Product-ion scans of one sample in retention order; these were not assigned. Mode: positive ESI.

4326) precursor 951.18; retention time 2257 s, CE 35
487.05=1.000

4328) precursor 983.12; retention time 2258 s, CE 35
356.96=0.039
416.91=0.130
446.79=0.032
453.04=0.030
487.09=0.032
516.90=0.032
518.87=0.378
519.64=0.051
519.96=0.083
656.84=0.048
657.11=0.034
658.14=0.099
658.99=1.000
659.98=0.277
680.92=0.195
681.82=0.035
681.99=0.035
818.76=0.059
819.76=0.145
820.00=0.146
820.70=0.942
821.70=0.311

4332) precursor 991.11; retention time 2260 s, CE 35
424.96=0.039
526.92=0.186
527.92=0.022
665.86=0.057
666.97=1.000
667.91=0.188
687.89=0.076
688.88=0.142
689.90=0.028
827.45=0.030
827.84=0.032
828.69=0.545
829.64=0.111

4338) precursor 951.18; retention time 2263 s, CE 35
487.01=1.000
716.79=0.021

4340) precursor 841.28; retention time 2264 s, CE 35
287.00=1.000
432.92=0.996
594.87=0.028
694.97=0.029

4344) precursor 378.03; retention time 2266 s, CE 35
307.74=0.027
307.96=0.044
308.94=0.147
309.91=1.000
310.87=0.120

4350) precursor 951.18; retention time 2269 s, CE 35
487.00=1.000
487.97=0.024

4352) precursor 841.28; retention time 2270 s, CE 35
287.00=1.000
432.96=0.911
594.91=0.022
694.83=0.025
695.03=0.025

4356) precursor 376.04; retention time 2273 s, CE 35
307.82=1.000
308.86=0.125

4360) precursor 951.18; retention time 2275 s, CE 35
487.05=1.000
488.05=0.051

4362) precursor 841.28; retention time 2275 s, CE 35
286.96=0.996
432.91=1.000
594.90=0.028
694.91=0.043

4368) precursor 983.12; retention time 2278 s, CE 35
516.97=0.045
519.00=0.282
519.92=0.052
657.02=0.053
658.03=0.082
658.96=1.000
659.96=0.252
680.87=0.073
681.91=0.024
818.43=0.040
818.69=0.062
819.23=0.035
819.51=0.053
819.83=0.094
820.69=0.663
821.80=0.198

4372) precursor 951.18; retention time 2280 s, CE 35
486.97=1.000
488.02=0.054
717.00=0.026

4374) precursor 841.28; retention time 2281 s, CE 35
286.99=1.000
432.95=0.695
594.86=0.030
665.09=0.023
665.27=0.024
694.97=0.046
695.17=0.045
711.68=0.025
809.36=0.026
821.12=0.023
821.43=0.039
821.96=0.028
823.07=0.033
824.00=0.023
824.19=0.023

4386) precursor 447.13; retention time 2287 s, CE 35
301.08=1.000
302.02=0.138

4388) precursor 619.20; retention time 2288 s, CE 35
321.05=0.093
341.09=0.546
342.01=0.076
353.09=1.000
353.98=0.074
354.21=0.080
355.07=0.370
365.06=0.128
370.86=0.294
377.13=0.085
413.00=0.096
430.99=0.079
441.10=0.098
449.20=0.089
534.95=0.079
536.60=0.075
553.06=0.182
570.92=0.192
571.11=0.187
588.94=0.515
601.02=0.090
602.05=0.067

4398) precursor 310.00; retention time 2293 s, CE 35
174.84=0.053
176.91=0.148
179.92=0.066
201.86=0.115
202.79=0.045
203.89=0.229
207.96=0.060
208.96=0.072
210.08=0.045
211.04=0.057
243.96=0.319
244.99=0.166
245.96=0.579
247.01=0.210
265.92=0.062
266.86=0.081
267.84=0.722
268.79=0.056
268.99=0.055
280.91=0.160
281.90=1.000
282.80=0.133

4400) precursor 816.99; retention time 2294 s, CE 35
241.99=0.065
343.84=0.134
345.87=0.158
347.83=0.046
347.99=0.042
437.92=0.438
438.87=0.071
439.91=1.000
440.93=0.174
441.91=0.470
442.95=0.065
444.01=0.049
457.45=0.050
531.83=0.059
533.85=0.177
535.88=0.095
618.94=0.053
619.21=0.050
619.93=0.036
654.93=0.036
687.23=0.060
798.36=0.072

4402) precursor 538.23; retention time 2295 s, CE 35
160.00=0.071
174.99=0.476
186.99=0.128
204.88=0.149
234.87=1.000
235.88=0.042
270.97=0.028
323.04=0.124
341.04=0.563
341.92=0.030
342.17=0.021
358.37=0.029
358.55=0.026
358.81=0.039
456.36=0.029
457.04=0.022
457.60=0.030
518.96=0.042
519.17=0.044
519.39=0.029
519.99=0.035
520.94=0.025

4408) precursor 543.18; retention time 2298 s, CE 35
185.00=0.437
308.95=1.000
319.01=0.214
319.17=0.232
336.91=0.192
394.00=0.206
438.00=0.266
451.62=0.341
460.47=0.405
460.72=0.455
468.79=0.193
470.14=0.239
496.85=0.219
501.53=0.340
509.91=0.305
524.20=0.223
524.99=0.247
525.50=0.301
525.87=0.198
526.08=0.203
528.12=0.355
533.03=0.195

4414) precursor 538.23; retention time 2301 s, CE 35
160.05=0.066
175.01=0.555
187.00=0.166
189.00=0.025
204.93=0.146
234.96=1.000
235.82=0.031
236.00=0.026
271.00=0.031
323.03=0.139
341.06=0.640
341.98=0.026
342.17=0.029
358.76=0.044
519.10=0.032
520.09=0.021

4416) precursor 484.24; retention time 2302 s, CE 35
144.95=0.026
162.79=0.097
302.88=0.040
320.71=0.554
321.79=0.045
333.00=0.023
338.78=1.000
339.73=0.044
356.05=0.026
397.04=0.054
403.00=0.028
441.88=0.230
442.93=0.051
443.69=0.045
443.99=0.050
445.03=0.033
459.86=0.021
473.99=0.021

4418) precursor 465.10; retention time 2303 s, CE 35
302.96=1.000
304.01=0.048
318.95=0.040

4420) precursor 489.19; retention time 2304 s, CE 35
200.99=0.026
313.05=1.000
314.08=0.157
361.08=0.034
377.00=0.040
378.95=0.021

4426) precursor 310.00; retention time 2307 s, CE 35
174.88=0.071
176.94=0.183
201.93=0.147
202.87=0.046
203.91=0.276
207.92=0.076
208.08=0.072
208.93=0.073
209.16=0.066
210.10=0.096
243.96=0.381
244.98=0.219
245.96=0.777
246.95=0.219
265.88=0.045
266.92=0.079
267.90=0.757
268.88=0.080
279.04=0.082
280.94=0.168
281.92=1.000
282.96=0.146

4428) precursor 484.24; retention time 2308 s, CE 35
144.88=0.037
162.83=0.102
302.64=0.033
302.94=0.034
320.81=0.543
321.73=0.053
338.78=1.000
339.80=0.082
355.87=0.023
356.11=0.023
394.93=0.022
396.92=0.046
397.08=0.045
441.81=0.096
442.93=0.034
443.94=0.043
459.18=0.025

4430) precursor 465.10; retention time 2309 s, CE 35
302.96=1.000
304.00=0.056
318.91=0.028
332.95=0.103

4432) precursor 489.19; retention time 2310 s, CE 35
200.90=0.024
313.08=1.000
314.08=0.134
360.94=0.028
377.02=0.029

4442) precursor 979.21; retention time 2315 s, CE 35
500.96=1.000
501.98=0.045

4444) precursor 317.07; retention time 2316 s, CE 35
302.02=1.000
302.97=0.172
303.94=0.021

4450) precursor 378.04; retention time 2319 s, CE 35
307.86=0.045
308.87=0.127
309.85=1.000
310.86=0.117

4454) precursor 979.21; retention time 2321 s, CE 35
501.05=1.000
502.00=0.068

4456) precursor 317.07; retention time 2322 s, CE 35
302.01=1.000
302.96=0.168
304.07=0.021

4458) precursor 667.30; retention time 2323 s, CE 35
337.01=0.054
337.18=0.052
338.04=0.022
401.08=0.026
452.10=0.143
453.12=0.062
477.82=0.075
478.08=0.111
478.95=0.045
495.97=0.094
496.88=0.037
510.09=0.803
511.14=0.244
599.13=0.045
607.11=0.042
616.74=0.032
617.13=0.084
631.06=0.063
635.18=1.000
636.14=0.339
648.92=0.035
649.17=0.038

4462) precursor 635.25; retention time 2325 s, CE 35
193.05=0.058
211.08=0.374
401.06=0.053
423.04=0.104
440.64=0.058
440.91=0.085
452.19=0.110
453.02=0.051
453.20=0.052
458.87=1.000
473.19=0.048
478.03=0.035
493.50=0.051
496.10=0.038
546.10=0.043
589.18=0.042
590.93=0.034
599.03=0.051
616.22=0.040
616.92=0.122
617.17=0.076
617.37=0.047

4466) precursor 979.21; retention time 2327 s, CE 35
501.03=1.000
502.02=0.064
962.18=0.028

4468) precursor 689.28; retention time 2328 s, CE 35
474.18=0.025
613.19=0.036
657.13=1.000
658.18=0.355
659.22=0.023

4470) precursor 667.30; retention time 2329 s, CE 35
337.04=0.050
401.07=0.043
452.19=0.147
453.20=0.061
477.96=0.090
479.05=0.028
495.96=0.108
510.00=0.685
511.06=0.224
590.97=0.036
591.18=0.033
599.00=0.056
607.19=0.046
608.23=0.027
617.07=0.070
617.97=0.027
631.19=0.070
632.08=0.033
635.13=1.000
636.14=0.361
649.07=0.035
650.19=0.038

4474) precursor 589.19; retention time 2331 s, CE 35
229.06=0.064
241.13=0.031
279.01=0.034
291.09=0.035
311.05=0.356
323.08=0.384
325.12=0.057
335.13=0.103
346.97=0.054
347.18=0.059
353.04=0.036
364.99=0.052
377.14=0.063
401.13=0.104
416.93=0.038
419.07=0.060
435.01=0.033
505.02=0.115
523.05=0.192
541.04=0.243
559.04=1.000
560.05=0.117

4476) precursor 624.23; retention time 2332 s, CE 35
311.09=0.147
323.05=0.067
324.95=0.052
340.86=0.027
377.05=0.030
505.06=0.027
523.04=0.140
524.04=0.036
540.96=0.155
541.81=0.029
542.08=0.033
558.97=0.788
559.97=0.130
588.83=1.000
589.86=0.139

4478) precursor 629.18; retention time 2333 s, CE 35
380.96=0.021
525.06=0.044
543.10=0.141
544.04=0.062
544.18=0.074
567.13=0.099
568.09=0.052
581.06=0.110
582.15=0.026
585.13=1.000
586.09=0.328
587.14=0.056
599.09=0.031
611.06=0.607
612.08=0.188

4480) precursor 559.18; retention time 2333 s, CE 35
229.04=0.106
279.10=0.099
311.03=0.874
312.09=0.103
323.02=0.402
333.06=0.134
335.09=0.356
346.83=0.103
347.02=0.110
353.00=0.302
365.07=0.091
377.09=0.190
401.01=0.395
419.06=0.426
487.10=0.101
505.02=0.276
515.09=0.276
523.06=0.865
524.04=0.223
528.95=0.111
540.98=1.000
542.05=0.240

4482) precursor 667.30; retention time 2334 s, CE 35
337.05=0.050
401.00=0.024
452.13=0.169
453.13=0.040
478.02=0.120
478.82=0.026
479.05=0.026
479.26=0.023
495.95=0.100
497.04=0.026
510.04=0.720
511.11=0.227
575.21=0.036
591.12=0.036
599.05=0.035
607.16=0.062
617.15=0.069
618.22=0.040
631.04=0.073
635.14=1.000
636.21=0.371
649.10=0.052

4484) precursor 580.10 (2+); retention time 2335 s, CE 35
366.93=0.039
367.20=0.078
433.00=0.445
433.88=0.067
434.09=0.063
435.01=0.037
439.87=0.955
440.31=1.000
441.10=0.180
441.85=0.093
483.00=0.039
598.81=0.430
599.37=0.081
599.81=0.154
732.10=0.100
732.38=0.271
732.64=0.302
733.51=0.231
733.91=0.070
734.55=0.039
878.61=0.237
879.55=0.292

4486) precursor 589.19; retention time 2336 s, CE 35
228.97=0.039
229.18=0.043
279.08=0.047
311.04=0.390
323.00=0.378
324.02=0.046
335.03=0.115
340.88=0.042
347.07=0.064
352.94=0.043
364.99=0.055
377.06=0.040
401.09=0.103
417.02=0.077
419.05=0.064
434.97=0.046
504.99=0.132
523.05=0.299
541.01=0.286
558.27=0.045
559.05=1.000
559.98=0.118

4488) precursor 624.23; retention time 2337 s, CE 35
311.05=0.167
323.05=0.104
325.12=0.033
340.72=0.020
341.00=0.021
352.91=0.036
401.18=0.026
418.82=0.024
504.84=0.027
505.09=0.029
522.92=0.150
523.11=0.150
523.96=0.037
541.07=0.205
541.88=0.035
542.09=0.037
559.01=0.839
560.06=0.166
588.87=1.000
589.86=0.193

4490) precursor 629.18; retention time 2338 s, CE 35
381.15=0.024
525.10=0.032
543.14=0.163
543.98=0.043
544.17=0.041
567.14=0.149
568.12=0.035
581.13=0.095
582.14=0.021
585.06=1.000
586.06=0.308
587.16=0.028
599.10=0.060
611.05=0.751
612.06=0.230

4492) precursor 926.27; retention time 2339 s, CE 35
314.00=0.219
332.05=0.092
494.04=1.000
495.06=0.173
600.86=0.028
644.69=0.081
644.97=0.068
645.88=0.043
764.91=0.058
765.20=0.033
880.53=0.021
880.80=0.043
881.04=0.047
882.10=0.029

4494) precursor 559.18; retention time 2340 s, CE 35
228.88=0.069
279.09=0.134
311.00=1.000
312.10=0.086
323.00=0.335
332.97=0.096
335.05=0.310
346.98=0.099
347.20=0.085
353.02=0.222
364.96=0.081
376.98=0.123
377.17=0.126
401.08=0.355
402.09=0.115
418.99=0.311
504.96=0.266
515.07=0.146
523.03=0.718
524.05=0.142
541.10=0.867
542.04=0.179

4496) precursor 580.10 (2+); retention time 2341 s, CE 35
367.14=0.045
392.21=0.039
432.96=0.487
434.00=0.104
434.99=0.048
439.82=1.000
440.33=0.729
441.38=0.066
482.80=0.040
483.48=0.039
550.28=0.038
562.99=0.087
598.76=0.499
599.65=0.129
599.85=0.159
732.59=0.315
733.34=0.152
733.58=0.141
878.37=0.198
878.67=0.222
879.53=0.189
879.81=0.144

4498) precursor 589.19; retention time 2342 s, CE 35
229.01=0.041
279.04=0.038
291.07=0.051
311.09=0.338
323.03=0.354
325.03=0.048
335.04=0.075
347.01=0.077
364.98=0.045
365.18=0.041
377.11=0.060
401.05=0.122
416.96=0.055
419.05=0.067
434.97=0.035
487.10=0.031
504.98=0.129
523.06=0.199
541.01=0.277
542.13=0.033
558.97=1.000
560.04=0.087

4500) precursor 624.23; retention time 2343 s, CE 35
311.06=0.142
323.05=0.101
325.04=0.035
360.97=0.055
401.12=0.035
434.94=0.029
437.92=0.025
487.00=0.030
504.94=0.033
506.54=0.066
506.82=0.057
522.96=0.189
523.77=0.025
524.11=0.024
541.04=0.217
541.74=0.031
542.09=0.049
559.01=0.895
559.96=0.177
587.85=0.027
588.86=1.000
589.81=0.179

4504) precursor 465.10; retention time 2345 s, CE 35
302.95=0.054
332.96=1.000
333.96=0.090

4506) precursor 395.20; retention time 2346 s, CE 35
146.95=0.119
184.83=0.667
185.00=0.715
202.94=0.459
204.91=0.120
223.88=0.103
233.05=0.770
262.60=0.217
275.03=1.000
276.08=0.169
302.91=0.163
312.00=0.115
312.55=0.231
315.30=0.133
347.94=0.105
359.67=0.225
359.83=0.152
360.15=0.144
376.18=0.256
377.12=0.774
377.49=0.156
377.88=0.149

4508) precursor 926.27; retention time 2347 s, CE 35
314.04=0.206
315.13=0.025
332.02=0.094
494.09=1.000
495.12=0.133
909.24=0.022

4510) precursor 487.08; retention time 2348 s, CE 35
146.99=0.045
154.81=0.038
354.95=1.000
355.91=0.184
472.05=0.026

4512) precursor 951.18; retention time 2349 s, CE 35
487.01=1.000
488.01=0.104

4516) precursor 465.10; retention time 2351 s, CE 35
333.00=1.000
334.00=0.109

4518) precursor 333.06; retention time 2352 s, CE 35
317.99=1.000
319.01=0.340
320.00=0.047

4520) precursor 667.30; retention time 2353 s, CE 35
452.13=0.118
453.10=0.031
478.12=0.020
495.91=0.039
510.09=0.103
511.10=0.031
591.09=0.031
617.10=0.057
618.10=0.026
635.14=1.000
636.13=0.352

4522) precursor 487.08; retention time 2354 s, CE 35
146.91=0.026
154.94=0.053
323.04=0.045
354.93=1.000
355.94=0.189
370.96=0.020

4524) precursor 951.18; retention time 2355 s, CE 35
354.91=0.021
487.03=1.000
488.02=0.127

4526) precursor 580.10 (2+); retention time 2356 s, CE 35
280.76=0.042
367.07=0.058
416.29=0.041
432.95=0.381
433.97=0.073
439.86=0.756
440.27=0.534
441.25=0.065
441.64=0.051
441.95=0.038
447.15=0.043
563.05=0.062
598.86=1.000
599.82=0.208
600.08=0.150
600.97=0.053
732.51=0.383
733.19=0.047
733.52=0.068
878.65=0.458
879.24=0.117
879.60=0.203

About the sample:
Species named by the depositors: Lotus japonicus
Instrument: LTQ-FT (Thermo Fisher Scientific)
Sample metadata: ecotype: B-129; tissue: stem; organism: Lotus japonicus
Dataset: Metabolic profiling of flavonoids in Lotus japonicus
